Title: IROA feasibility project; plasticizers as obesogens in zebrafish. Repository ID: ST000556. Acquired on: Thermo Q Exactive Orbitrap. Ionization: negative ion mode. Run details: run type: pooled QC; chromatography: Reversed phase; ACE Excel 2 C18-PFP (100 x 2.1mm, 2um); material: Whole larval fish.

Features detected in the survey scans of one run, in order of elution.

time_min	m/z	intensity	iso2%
0.75	262.074	2.0e5	-
0.75	409.986	1.8e5	-
0.75	102.056	1.8e5	-
0.75	283.945	1.7e5	-
0.75	407.989	1.7e5	-
0.75	138.971	1.6e5	-
0.75	219.978	1.4e5	-
0.75	94.980	1.3e5	-
0.75	320.047	1.3e5	-
0.75	293.032	1.2e5	-
0.75	136.007	1.1e5	-
0.75	247.040	1.1e5	-
0.75	299.918	9.6e4	-
0.75	287.056	9.5e4	-
0.76	204.980	5.0e5	-
0.76	350.031	4.2e5	-
0.76	114.984	3.6e5	-
0.76	175.072	2.2e5	-
0.76	337.061	1.2e5	-
0.76	144.870	9.6e4	-
0.76	243.957	8.3e4	-
0.76	172.005	8.3e4	-
0.76	175.018	7.6e4	-
0.76	147.043	7.1e4	-
0.76	119.947	3.6e5	-
0.76	199.969	2.6e5	-
0.76	257.054	2.2e5	-
0.76	290.006	2.1e5	-
0.76	263.022	1.9e5	-
0.76	159.024	1.9e5	-
0.76	168.027	1.5e5	-
0.76	403.148	1.4e5	-
0.76	163.005	1.4e5	-
0.76	247.027	1.3e5	-
0.76	138.023	1.2e5	-
0.76	351.074	1.1e5	-
0.76	354.094	9.6e4	-
0.76	307.048	8.5e4	-
0.76	461.107	7.6e4	-
0.76	423.964	7.0e4	-
